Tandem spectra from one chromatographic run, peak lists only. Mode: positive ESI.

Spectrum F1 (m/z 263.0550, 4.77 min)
productMz: [263.055,249.035,248.031,233.008,230.021,220.037,205.012,192.042,190.026,174.031,166.049]
RelativeIntensity: [0.75,0.08,1.00,0.12,0.16,0.12,0.05,0.05,0.05,0.13,0.03]

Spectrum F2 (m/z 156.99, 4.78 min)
productMz: [133.975,126.956,125.003,115.964,106.992,97.008,92.948,78.997,74.938]
RelativeIntensity: [0.20,0.03,0.39,1.00,0.29,0.12,0.10,0.05,0.29]

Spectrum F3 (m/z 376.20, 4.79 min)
productMz: [376.202,360.195,359.199,358.196,344.177,343.172,320.138,319.136,302.133,295.133,267.138,212.082,211.079,155.016,127.021,64.064,57.071]
RelativeIntensity: [0.73,0.09,0.62,1.00,0.08,0.18,0.06,0.16,0.05,0.19,0.19,0.10,0.36,0.09,0.04,0.07,0.27]

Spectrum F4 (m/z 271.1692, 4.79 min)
productMz: [271.169,253.158,229.158,213.127,211.148,211.111,196.123,195.117,185.132,183.117,180.093,173.096,171.117,169.101,159.117,159.081,157.101,155.085,149.096,145.101,143.085,135.080,131.974,131.086,119.086,113.964,109.102,109.065,107.086,105.070,95.085,93.070,81.070,72.938,71.050,55.935]
RelativeIntensity: [0.40,0.24,0.28,1.00,0.46,0.12,0.13,0.96,0.24,0.28,0.25,0.23,0.99,0.44,0.28,0.32,0.13,0.34,0.30,0.38,0.37,0.65,0.27,0.12,0.28,0.70,0.21,0.94,0.47,0.26,0.46,0.41,0.34,0.15,0.12,0.12]

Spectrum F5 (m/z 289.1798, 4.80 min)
productMz: [289.181,243.211,187.148,175.148,173.133,163.148,161.132,161.096,159.117,159.080,149.133,147.117,145.101,135.117,135.080,133.101,131.086,123.117,121.101,119.086,111.044,109.101,109.065,107.086,107.049,105.070,95.086,93.070,91.055,83.049,81.070,79.055,69.070,67.055,57.034,55.055]
RelativeIntensity: [0.56,0.73,0.32,0.27,0.32,0.49,0.34,0.35,0.27,0.35,0.46,0.50,0.28,0.92,0.23,0.45,0.30,0.39,0.66,0.43,0.23,0.74,0.26,0.65,0.31,0.35,1.00,0.58,0.27,0.45,0.77,0.24,0.31,0.46,0.48,0.31]

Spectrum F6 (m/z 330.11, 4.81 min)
productMz: [330.105,315.081,314.077,313.070,286.079,285.075,284.067,268.072]
RelativeIntensity: [1.00,0.14,0.51,0.69,0.05,0.16,0.02,0.03]

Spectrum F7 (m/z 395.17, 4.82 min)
productMz: [312.119,311.117,182.154,98.097]
RelativeIntensity: [0.05,0.54,0.17,1.00]

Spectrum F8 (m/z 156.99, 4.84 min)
productMz: [133.975,125.003,115.964,110.071,106.992,97.008,92.948,78.997,74.938]
RelativeIntensity: [0.21,0.37,1.00,0.03,0.27,0.12,0.10,0.05,0.30]

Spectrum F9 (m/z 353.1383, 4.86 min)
productMz: [353.138,338.113,337.108,311.128,311.091,299.091,283.133,269.081,244.105,243.101,231.102,230.093,228.078,225.091,216.110,215.107,215.071,201.091,201.054,197.097,189.091,189.054,177.056,175.075,173.096,173.060,163.039,149.060,145.065,135.044,123.044,64.028]
RelativeIntensity: [0.80,0.06,0.05,0.38,0.13,0.34,0.05,0.05,0.05,0.67,0.06,0.05,0.06,0.12,0.08,1.00,0.06,0.07,0.15,0.08,0.07,0.08,0.04,0.07,0.05,0.11,0.13,0.05,0.05,0.07,0.21,0.17]

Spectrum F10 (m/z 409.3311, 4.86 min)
productMz: [163.148,161.133,149.132,147.117,135.116,133.101,131.085,121.102,119.086,109.102,107.086,105.070,95.086,93.070,91.054,81.070,81.034,69.070,67.055]
RelativeIntensity: [0.03,0.03,0.04,0.04,0.04,0.10,0.03,0.12,0.08,0.10,0.07,0.08,0.23,0.08,0.04,0.19,1.00,0.03,0.12]

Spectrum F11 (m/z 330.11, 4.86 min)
productMz: [330.105,315.081,314.076,313.070,286.078,285.076,268.072]
RelativeIntensity: [1.00,0.11,0.52,0.69,0.06,0.16,0.04]

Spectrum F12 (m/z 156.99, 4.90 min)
productMz: [133.975,125.003,115.964,106.992,97.008,92.948,78.997,74.938]
RelativeIntensity: [0.21,0.32,1.00,0.24,0.10,0.10,0.04,0.30]

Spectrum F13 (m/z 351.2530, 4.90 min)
productMz: [260.209,259.205,241.195,199.148,185.132,175.148,173.132,171.117,163.148,161.132,159.117,157.101,149.132,147.117,145.101,143.085,135.117,133.101,131.085,121.101,119.086,117.070,109.102,107.086,105.070,97.065,95.086,93.070,91.055,83.086,81.070,79.055,69.070,67.055,57.034,55.055]
RelativeIntensity: [0.10,1.00,0.23,0.09,0.31,0.26,0.21,0.24,0.12,0.64,0.36,0.18,0.50,0.91,0.45,0.14,0.83,0.94,0.26,0.66,0.68,0.13,0.29,0.71,0.61,0.08,0.58,0.85,0.28,0.12,0.65,0.44,0.18,0.46,0.12,0.11]

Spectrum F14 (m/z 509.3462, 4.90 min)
productMz: [509.342,491.330,449.326,407.276,391.282,379.245,365.268,365.229,351.252,351.214,337.196,323.218,323.182,309.167,281.135,268.123,267.120,237.109,225.109,224.098,223.094,195.099,193.083,183.063,181.083,177.055,152.081,151.072,151.036,137.057,123.042,122.034,111.042,109.026,64.080,64.077]
RelativeIntensity: [0.43,0.21,0.52,0.05,0.25,0.14,0.13,0.55,0.05,0.23,0.11,0.05,0.06,0.39,0.13,0.05,1.00,0.30,0.12,0.05,0.79,0.07,0.20,0.14,0.12,0.05,0.17,0.07,0.26,0.07,0.19,0.38,0.05,0.12,0.41,0.07]

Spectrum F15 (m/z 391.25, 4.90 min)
productMz: [391.245,150.026,149.023,71.086,57.071]
RelativeIntensity: [0.10,0.04,1.00,0.14,0.14]

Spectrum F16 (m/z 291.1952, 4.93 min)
productMz: [291.195,193.122,175.112,161.096,159.117,157.101,151.111,149.096,147.116,147.080,145.101,135.080,133.101,131.085,121.101,121.029,119.085,117.070,109.101,109.065,107.086,105.070,99.081,97.102,95.086,93.070,91.055,83.086,83.049,81.070,79.055,71.086,69.070,67.055,57.034,55.055]
RelativeIntensity: [1.00,0.08,0.09,0.09,0.15,0.09,0.14,0.16,0.14,0.21,0.28,0.29,0.16,0.24,0.26,0.09,0.39,0.20,0.20,0.27,0.27,0.24,0.16,0.16,0.31,0.37,0.25,0.20,0.15,0.63,0.26,0.30,0.17,0.24,0.29,0.17]

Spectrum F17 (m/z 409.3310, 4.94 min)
productMz: [264.077,159.116,149.132,135.116,133.101,131.085,121.101,119.085,109.101,107.086,95.086,95.049,93.070,83.086,81.070,81.034,79.055,67.055,57.070]
RelativeIntensity: [0.03,0.04,0.05,0.05,0.04,0.04,0.12,0.06,0.14,0.06,0.21,0.03,0.04,0.03,0.18,1.00,0.04,0.06,0.03]

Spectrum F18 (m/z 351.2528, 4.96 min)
productMz: [260.209,259.205,241.194,231.210,199.148,185.132,175.148,173.132,171.117,163.148,161.132,159.116,157.101,149.132,148.120,147.117,145.101,143.085,135.117,133.101,131.085,121.101,119.086,117.070,109.101,107.086,105.070,95.086,93.070,91.054,83.086,81.070,79.055,69.070,67.055,55.055]
RelativeIntensity: [0.15,1.00,0.28,0.09,0.12,0.29,0.25,0.18,0.24,0.12,0.63,0.34,0.17,0.40,0.08,0.84,0.34,0.15,0.71,0.80,0.26,0.60,0.70,0.11,0.25,0.58,0.55,0.54,0.78,0.35,0.12,0.57,0.41,0.16,0.39,0.12]

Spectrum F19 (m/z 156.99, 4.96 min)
productMz: [133.974,125.002,115.964,106.992,97.008,92.948,78.997,74.938]
RelativeIntensity: [0.21,0.31,1.00,0.23,0.09,0.11,0.04,0.31]

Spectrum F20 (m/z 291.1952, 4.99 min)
productMz: [291.195,273.185,217.159,161.095,159.117,157.101,149.096,147.080,145.101,143.085,135.117,135.080,133.101,131.085,129.070,123.080,121.101,121.065,119.085,117.070,109.101,109.065,107.086,105.070,97.101,95.086,93.070,91.055,83.086,81.070,79.055,69.070,67.055,57.034,55.055,55.018]
RelativeIntensity: [0.35,0.11,0.15,0.27,0.14,0.14,0.31,0.26,0.28,0.14,0.12,1.00,0.20,0.39,0.14,0.14,0.23,0.12,0.27,0.19,0.16,0.75,0.44,0.26,0.10,0.24,0.45,0.26,0.16,0.54,0.33,0.16,0.37,0.56,0.21,0.15]

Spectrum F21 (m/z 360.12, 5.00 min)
productMz: [360.115,345.092,344.086,343.081,330.068,329.065,327.082,326.077,325.070,316.090,315.085,314.074,313.070,301.070,299.087,298.083,297.075,271.092,270.088,269.079,63.954,63.950]
RelativeIntensity: [1.00,0.03,0.19,0.30,0.18,0.49,0.04,0.13,0.09,0.05,0.10,0.25,0.51,0.06,0.32,0.77,0.03,0.03,0.10,0.05,0.05,0.03]

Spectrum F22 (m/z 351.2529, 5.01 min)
productMz: [351.251,260.208,259.205,241.196,231.210,199.148,185.133,175.148,173.132,171.117,161.132,159.116,157.101,149.132,147.117,145.101,143.085,135.117,133.101,131.085,121.101,119.086,117.070,109.101,107.086,105.070,95.086,93.070,91.055,83.086,81.070,79.055,69.070,67.055,57.034,55.055]
RelativeIntensity: [0.06,0.12,1.00,0.25,0.06,0.12,0.24,0.22,0.19,0.23,0.55,0.43,0.14,0.35,0.85,0.36,0.06,0.54,0.87,0.27,0.56,0.65,0.05,0.24,0.62,0.47,0.49,0.76,0.32,0.13,0.50,0.37,0.19,0.34,0.06,0.12]

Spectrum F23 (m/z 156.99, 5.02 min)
productMz: [133.975,125.003,115.964,106.992,97.008,92.948,78.997,74.938]
RelativeIntensity: [0.20,0.32,1.00,0.23,0.10,0.10,0.04,0.29]

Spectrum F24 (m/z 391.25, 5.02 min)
productMz: [391.245,150.027,149.023,71.086,57.071]
RelativeIntensity: [0.06,0.05,1.00,0.12,0.13]

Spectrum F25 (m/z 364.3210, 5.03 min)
productMz: [364.321,273.261,272.258,257.266,256.263,254.248,242.247,118.086,102.092,92.058,91.055,88.076,57.070]
RelativeIntensity: [0.30,0.03,0.36,0.05,0.58,0.04,0.15,0.07,0.06,0.04,1.00,0.08,0.03]

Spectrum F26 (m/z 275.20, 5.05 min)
productMz: [275.200,257.188,239.181,211.147,208.883,173.133,163.112,161.132,159.117,157.101,148.120,147.117,145.101,135.117,135.080,134.105,133.101,131.086,121.101,120.090,119.086,117.070,109.101,107.086,105.070,97.102,95.086,93.070,91.055,83.086,81.070,79.055,69.071,67.055,64.068,55.055]
RelativeIntensity: [0.67,0.06,0.06,0.05,0.05,0.25,0.06,0.28,0.26,0.07,0.08,0.74,0.19,0.35,0.09,0.04,0.98,0.28,0.21,0.04,1.00,0.05,0.15,0.41,0.87,0.05,0.39,0.49,0.54,0.09,0.51,0.25,0.21,0.27,0.49,0.24]

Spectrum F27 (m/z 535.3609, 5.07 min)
productMz: [535.361,476.342,475.339,221.115]
RelativeIntensity: [0.79,0.18,1.00,0.13]

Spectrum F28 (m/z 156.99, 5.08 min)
productMz: [133.975,125.003,115.964,106.992,97.008,92.948,78.997,74.938]
RelativeIntensity: [0.22,0.27,1.00,0.20,0.09,0.10,0.03,0.29]

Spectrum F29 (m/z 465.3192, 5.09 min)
productMz: [465.317,447.309,405.261,393.262,347.256,335.220,321.240,321.203,307.225,307.188,279.157,265.141,251.124,237.110,224.097,223.094,193.084,181.083,152.080,151.072,151.037,137.057,123.042,122.034,109.026,80.024,63.935,63.931]
RelativeIntensity: [0.05,0.08,0.10,0.08,0.06,0.06,0.11,0.37,0.05,0.14,0.05,0.31,0.09,0.22,0.06,1.00,0.14,0.06,0.13,0.10,0.18,0.08,0.17,0.30,0.10,0.08,0.18,0.04]

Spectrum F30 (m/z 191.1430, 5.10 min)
productMz: [191.143,185.927,173.133,173.096,163.028,149.132,149.096,147.117,145.101,135.117,135.081,133.101,131.085,123.117,121.101,121.065,119.085,119.002,109.101,109.065,107.086,105.963,105.070,95.086,95.049,93.070,91.055,85.065,83.086,82.970,81.070,79.055,71.050,69.070,67.055,55.055]
RelativeIntensity: [0.67,0.06,0.34,0.04,0.19,0.27,0.14,0.22,0.23,0.26,0.21,0.40,0.41,0.05,0.43,0.07,0.08,0.15,0.93,0.08,1.00,0.28,0.25,0.29,0.04,0.28,0.18,0.07,0.05,0.04,0.19,0.09,0.21,0.18,0.18,0.05]

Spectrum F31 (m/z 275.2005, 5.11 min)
productMz: [275.200,257.190,201.127,173.132,163.111,161.132,159.117,149.133,149.096,147.117,145.101,135.117,135.080,133.101,131.085,123.081,121.101,121.065,119.086,117.070,109.101,109.065,107.086,105.070,97.065,95.086,93.070,91.055,83.086,83.050,81.070,79.055,69.070,67.055,64.065,55.055]
RelativeIntensity: [1.00,0.21,0.09,0.14,0.11,0.13,0.25,0.12,0.14,0.59,0.32,0.13,0.13,0.64,0.27,0.13,0.19,0.18,0.48,0.09,0.19,0.22,0.31,0.55,0.09,0.34,0.37,0.31,0.14,0.21,0.34,0.18,0.20,0.23,0.10,0.19]

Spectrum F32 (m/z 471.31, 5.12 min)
productMz: [425.305,353.248,233.153,219.138,215.144,205.158,205.123,187.148,175.148,174.136,173.133,163.149,163.112,163.075,161.132,161.096,159.117,147.117,145.101,135.117,133.101,131.085,121.102,119.086,107.086,105.070,99.081,95.086,95.050,93.070,91.055,81.070,81.034,69.070,57.071,55.055]
RelativeIntensity: [0.32,0.23,0.06,0.10,0.06,0.07,0.06,0.45,0.11,0.06,1.00,0.06,0.07,0.10,0.12,0.19,0.11,0.12,0.32,0.06,0.21,0.10,0.09,0.92,0.22,0.27,0.08,0.30,0.08,0.08,0.09,0.22,0.07,0.06,0.06,0.06]

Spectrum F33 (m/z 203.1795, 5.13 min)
productMz: [203.179,180.984,175.148,162.974,161.132,160.124,159.117,148.120,147.117,135.116,133.101,123.117,121.102,119.086,116.951,109.101,107.086,105.070,95.086,93.070,91.055,84.960,83.086,81.070,69.070,67.055,55.055]
RelativeIntensity: [0.98,0.04,0.08,0.03,0.23,0.04,0.04,0.07,1.00,0.04,0.46,0.14,0.24,0.39,0.03,0.49,0.30,0.32,0.51,0.15,0.09,0.20,0.04,0.30,0.17,0.09,0.03]

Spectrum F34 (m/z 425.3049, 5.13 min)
productMz: [425.304,353.247,253.158,201.127,187.148,175.149,173.133,171.116,163.075,161.132,161.096,159.116,149.132,147.117,145.101,135.117,135.081,133.101,131.086,123.117,123.081,121.101,119.085,117.070,109.101,109.065,107.086,105.070,99.081,95.086,93.070,89.060,85.065,81.070,79.055,69.070]
RelativeIntensity: [0.10,0.29,0.30,0.25,0.22,0.07,0.98,0.06,0.17,0.10,0.09,0.24,0.06,0.17,0.42,0.10,0.07,0.25,0.36,0.07,0.07,0.30,1.00,0.08,0.35,0.06,0.39,0.34,0.10,0.40,0.22,0.06,0.06,0.35,0.06,0.18]

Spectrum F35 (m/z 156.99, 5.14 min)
productMz: [133.975,125.003,115.964,106.992,97.008,92.948,78.997,74.938]
RelativeIntensity: [0.20,0.28,1.00,0.20,0.09,0.10,0.04,0.30]

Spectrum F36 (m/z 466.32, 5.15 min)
productMz: [407.267,406.264,405.261,392.247,391.245,223.094]
RelativeIntensity: [0.05,0.48,1.00,0.06,0.13,0.05]

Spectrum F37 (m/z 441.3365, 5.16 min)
productMz: [395.330,227.180,223.132,217.158,215.143,201.127,199.147,189.164,187.148,185.132,177.128,173.132,171.117,161.132,159.117,157.101,149.133,147.117,145.101,137.132,135.117,133.101,123.117,121.101,119.086,109.101,107.086,97.101,95.086,93.070,85.065,83.086,81.070,69.070,67.055,57.071]
RelativeIntensity: [0.07,0.06,0.11,0.08,0.19,0.10,0.10,0.06,0.11,0.10,0.10,0.08,0.08,0.07,0.12,0.06,0.11,0.09,0.08,1.00,0.18,0.07,0.39,0.17,0.07,0.43,0.12,0.06,0.97,0.08,0.10,0.13,0.62,0.16,0.09,0.10]

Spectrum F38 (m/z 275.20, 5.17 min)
productMz: [275.200,257.189,239.180,208.883,187.148,183.116,173.133,163.112,161.133,161.096,159.116,157.101,149.096,147.117,145.101,135.117,135.080,134.104,133.101,131.086,121.101,119.086,109.101,107.086,105.070,97.101,95.086,93.070,91.055,83.086,83.050,81.070,79.055,69.070,67.055,55.055]
RelativeIntensity: [0.82,0.28,0.09,0.08,0.11,0.11,0.22,0.07,0.20,0.07,0.39,0.10,0.10,0.72,0.37,0.20,0.10,0.06,1.00,0.40,0.32,0.65,0.22,0.46,0.65,0.10,0.45,0.49,0.45,0.20,0.10,0.40,0.22,0.35,0.25,0.30]

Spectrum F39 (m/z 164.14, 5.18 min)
productMz: [164.143,131.974,113.964,107.086,100.025,90.948,72.938]
RelativeIntensity: [1.00,0.19,0.78,0.03,0.02,0.09,0.18]

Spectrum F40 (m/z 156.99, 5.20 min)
productMz: [133.975,125.003,115.964,106.992,97.008,92.948,74.938]
RelativeIntensity: [0.20,0.24,1.00,0.18,0.07,0.10,0.30]

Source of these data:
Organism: Euphorbiaceae
Mass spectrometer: Q-Exactive Plus
Preparation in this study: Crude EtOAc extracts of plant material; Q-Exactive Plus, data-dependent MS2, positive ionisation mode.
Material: plant crude extract
Extract: ethyl acetate
Method: Q-Exactive Plus, ddMS2, positive mode
Setting: New Caledonia
Dataset: New Caledonian Euphorbiaceae part1
Repository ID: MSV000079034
